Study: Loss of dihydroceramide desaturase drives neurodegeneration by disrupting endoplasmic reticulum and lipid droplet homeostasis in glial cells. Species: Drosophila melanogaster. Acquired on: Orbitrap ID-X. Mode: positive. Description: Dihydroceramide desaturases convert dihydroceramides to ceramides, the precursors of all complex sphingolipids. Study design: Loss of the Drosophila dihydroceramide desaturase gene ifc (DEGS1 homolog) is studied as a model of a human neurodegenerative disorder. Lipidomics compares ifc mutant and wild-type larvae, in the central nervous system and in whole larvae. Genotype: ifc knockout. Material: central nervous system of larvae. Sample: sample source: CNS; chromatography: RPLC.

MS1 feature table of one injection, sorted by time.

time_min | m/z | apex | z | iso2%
3.33 | 691.462 | 4.4e4 | - | -
3.34 | 709.522 | 5.3e4 | - | -
3.34 | 462.845 | 1.9e5 | - | -
3.34 | 396.332 | 1.9e5 | - | -
3.34 | 946.772 | 1.7e5 | - | -
3.34 | 735.500 | 1.5e5 | - | -
3.34 | 405.847 | 1.2e5 | - | -
3.34 | 1100.754 | 1.1e5 | - | -
3.34 | 610.810 | 9.9e4 | - | -
3.34 | 271.917 | 9.1e4 | - | -
3.34 | 990.736 | 8.0e4 | - | -
3.34 | 757.774 | 7.1e4 | - | -
3.34 | 632.792 | 6.4e4 | - | -
3.34 | 742.810 | 6.4e4 | - | -
3.34 | 456.837 | 6.3e4 | - | -
3.34 | 1298.698 | 6.2e4 | - | -
3.34 | 940.757 | 5.9e4 | - | -
3.34 | 277.927 | 5.9e4 | - | -
3.34 | 412.873 | 5.4e4 | - | -
3.34 | 836.755 | 5.4e4 | - | -
3.34 | 375.214 | 5.0e4 | - | -
3.34 | 1166.699 | 4.9e4 | - | -
3.34 | 1138.702 | 4.6e4 | - | -
3.34 | 293.899 | 4.5e4 | - | -
3.34 | 483.981 | 4.4e4 | - | -
3.34 | 933.737 | 4.1e4 | - | -
3.34 | 408.893 | 4.0e4 | - | -
3.34 | 1452.681 | 3.9e4 | - | -
3.35 | 764.551 | 7.8e4 | 1 | -
3.35 | 362.876 | 6.9e4 | - | -
3.35 | 340.894 | 4.5e4 | - | -
3.36 | 616.827 | 2.4e5 | - | -
3.36 | 1078.772 | 1.1e5 | - | -
3.36 | 880.827 | 1.1e5 | - | -
3.36 | 1122.736 | 9.1e4 | - | -
3.36 | 465.904 | 7.9e4 | - | -
3.36 | 682.773 | 7.7e4 | - | -
3.36 | 694.779 | 6.3e4 | - | -
3.36 | 1276.717 | 5.9e4 | - | -
3.36 | 858.737 | 5.8e4 | - | -
3.36 | 1012.718 | 5.5e4 | - | -
3.36 | 1056.789 | 4.9e4 | - | -
3.36 | 1123.830 | 4.6e4 | - | -
3.36 | 1254.735 | 4.5e4 | - | -
3.36 | 801.739 | 4.3e4 | - | -
3.38 | 647.437 | 2.8e5 | - | -
3.38 | 720.526 | 2.8e5 | 1 | -
3.38 | 757.470 | 2.4e5 | 1 | -
3.38 | 665.493 | 2.2e5 | - | -
3.38 | 460.270 | 1.8e5 | 1 | -
3.38 | 748.558 | 1.4e5 | 1 | -
3.38 | 755.524 | 1.3e5 | - | -
3.38 | 415.212 | 1.2e5 | 1 | -
3.38 | 678.478 | 1.1e5 | 1 | -
3.38 | 709.455 | 7.9e4 | - | -
3.38 | 379.305 | 7.4e4 | - | -
3.38 | 503.341 | 6.5e4 | - | -
3.38 | 316.212 | 6.3e4 | - | -
3.38 | 529.414 | 5.9e4 | - | -
3.38 | 722.505 | 5.8e4 | - | -
3.38 | 705.490 | 5.6e4 | - | -
3.38 | 760.053 | 5.3e4 | - | -
3.38 | 401.287 | 5.3e4 | - | -
3.38 | 694.014 | 4.6e4 | - | -
3.38 | 885.597 | 4.6e4 | - | -
3.38 | 327.895 | 4.3e4 | - | -
3.38 | 803.578 | 4.3e4 | - | -
3.38 | 273.955 | 4.2e4 | - | -
3.38 | 530.348 | 4.2e4 | - | -
3.39 | 634.452 | 1.2e5 | - | -
3.39 | 351.243 | 9.4e4 | - | -
3.39 | 573.303 | 6.3e4 | - | -
3.39 | 537.379 | 5.5e4 | - | -
3.39 | 267.172 | 5.5e4 | - | -
3.39 | 512.380 | 5.1e4 | - | -
3.39 | 204.089 | 4.7e4 | - | -
3.39 | 381.341 | 4.7e4 | - | -
3.39 | 527.055 | 4.7e4 | - | -
3.39 | 397.335 | 4.6e4 | - | -
3.39 | 782.067 | 4.6e4 | - | -
3.39 | 432.280 | 4.2e4 | - | -
3.39 | 514.374 | 4.0e4 | - | -
3.40 | 406.855 | 3.9e4 | - | -
3.42 | 384.347 | 1.9e5 | 1 | -
3.42 | 380.337 | 1.5e5 | - | -
3.42 | 210.134 | 1.3e5 | - | -
3.42 | 198.953 | 1.3e5 | - | -
3.42 | 335.279 | 1.2e5 | - | -
3.42 | 336.311 | 6.3e4 | - | -
3.42 | 203.081 | 6.1e4 | - | -
3.42 | 1145.812 | 5.9e4 | - | -
3.42 | 573.958 | 5.8e4 | - | -
3.42 | 396.887 | 5.5e4 | - | -
3.42 | 291.253 | 5.2e4 | - | -
3.42 | 925.886 | 5.0e4 | - | -
3.42 | 880.622 | 4.7e4 | - | -
3.42 | 286.881 | 4.4e4 | - | -
3.42 | 448.290 | 4.3e4 | - | -
3.42 | 725.968 | 4.1e4 | - | -
3.42 | 603.410 | 2.4e5 | - | -
3.42 | 647.448 | 2.0e5 | - | -
3.42 | 676.499 | 1.5e5 | 1 | -
3.42 | 352.306 | 7.5e4 | - | -
3.42 | 555.293 | 6.7e4 | - | -
3.42 | 771.903 | 6.1e4 | - | -
3.42 | 664.420 | 4.7e4 | - | -
3.42 | 738.040 | 4.7e4 | - | -
3.42 | 423.858 | 4.4e4 | - | -
3.44 | 704.531 | 6.3e4 | 1 | -
3.45 | 621.410 | 7.8e4 | - | -
3.47 | 577.436 | 6.4e4 | - | -
3.48 | 924.791 | 2.6e5 | - | -
3.48 | 638.808 | 1.7e5 | - | -
3.48 | 808.755 | 1.3e5 | - | -
3.48 | 814.773 | 1.2e5 | - | -
3.48 | 779.757 | 8.7e4 | - | -
3.48 | 271.917 | 8.6e4 | - | -
3.48 | 449.811 | 7.9e4 | - | -
3.48 | 990.737 | 7.6e4 | - | -
3.48 | 1298.699 | 7.5e4 | - | -
3.48 | 1342.663 | 7.1e4 | - | -
3.48 | 446.873 | 7.0e4 | - | -
3.48 | 572.852 | 6.9e4 | - | -
3.48 | 600.342 | 6.8e4 | - | -
3.48 | 694.780 | 6.3e4 | - | -
3.48 | 940.755 | 6.2e4 | - | -
3.48 | 823.720 | 6.2e4 | - | -
3.48 | 392.915 | 6.0e4 | - | -
3.48 | 969.848 | 6.0e4 | - | -
3.48 | 634.417 | 5.8e4 | - | -
3.48 | 227.176 | 4.7e4 | - | -
3.50 | 603.422 | 2.5e5 | - | -
3.50 | 660.505 | 1.8e5 | 1 | -
3.50 | 460.269 | 1.4e5 | 1 | -
3.50 | 415.212 | 1.2e5 | 1 | -
3.50 | 590.426 | 1.1e5 | 1 | -
3.50 | 258.279 | 8.9e4 | - | -
3.50 | 453.221 | 8.4e4 | 1 | -
3.50 | 598.453 | 7.2e4 | 1 | -
3.50 | 478.293 | 6.1e4 | - | -
3.50 | 524.298 | 5.6e4 | - | -
3.50 | 762.557 | 4.4e4 | - | -
3.50 | 548.379 | 4.3e4 | - | -
3.50 | 748.542 | 3.9e4 | - | -
3.51 | 792.791 | 1.6e5 | - | -
3.51 | 203.086 | 1.4e5 | - | -
3.51 | 224.907 | 9.7e4 | - | -
3.51 | 757.774 | 6.9e4 | - | -
3.51 | 836.754 | 6.1e4 | - | -
3.51 | 625.774 | 5.6e4 | - | -
3.51 | 1188.681 | 4.8e4 | - | -
3.51 | 984.721 | 4.2e4 | - | -
3.51 | 423.857 | 4.0e4 | - | -
3.53 | 460.269 | 1.3e5 | - | -
3.53 | 415.212 | 1.2e5 | - | -
3.53 | 264.899 | 1.2e5 | - | -
3.53 | 616.478 | 1.0e5 | - | -
3.53 | 362.876 | 1.0e5 | - | -
3.53 | 340.894 | 6.4e4 | - | -
3.53 | 327.895 | 6.0e4 | - | -
3.53 | 300.876 | 5.4e4 | - | -
3.53 | 322.858 | 4.9e4 | - | -
3.53 | 858.737 | 4.3e4 | - | -
3.53 | 483.982 | 4.3e4 | - | -
3.53 | 616.177 | 4.1e4 | - | -
3.55 | 560.441 | 4.6e4 | - | -
3.55 | 554.317 | 2.5e5 | - | -
3.55 | 268.104 | 1.8e5 | - | -
3.55 | 559.395 | 1.6e5 | - | -
3.55 | 1100.755 | 1.3e5 | - | -
3.55 | 1078.773 | 1.2e5 | - | -
3.55 | 396.332 | 1.0e5 | - | -
3.55 | 1276.717 | 9.6e4 | - | -
3.55 | 224.906 | 8.7e4 | - | -
3.55 | 749.921 | 8.4e4 | - | -
3.55 | 203.081 | 7.2e4 | - | -
3.55 | 880.718 | 6.4e4 | - | -
3.55 | 408.893 | 6.3e4 | - | -
3.55 | 403.233 | 6.0e4 | - | -
3.55 | 1056.683 | 5.9e4 | - | -
3.55 | 374.905 | 5.7e4 | - | -
3.55 | 458.311 | 5.6e4 | - | -
3.55 | 379.306 | 5.5e4 | - | -
3.55 | 1188.684 | 5.5e4 | - | -
3.55 | 375.921 | 5.4e4 | - | -
3.55 | 274.274 | 5.1e4 | - | -
3.57 | 533.411 | 6.3e4 | - | -
3.57 | 617.482 | 4.0e4 | - | -
3.58 | 588.447 | 1.5e5 | 1 | 11
3.58 | 488.379 | 1.2e5 | - | -
3.58 | 546.400 | 7.4e4 | 1 | -
3.58 | 555.312 | 5.1e4 | - | -
3.59 | 281.295 | 2.6e5 | 1 | -
3.59 | 539.345 | 5.2e4 | - | -
3.60 | 616.827 | 2.5e5 | - | -
3.60 | 946.772 | 2.2e5 | - | -
3.60 | 704.863 | 2.1e5 | - | -
3.60 | 902.809 | 1.7e5 | - | -
3.60 | 1122.735 | 1.3e5 | - | -
3.60 | 880.827 | 1.3e5 | - | -
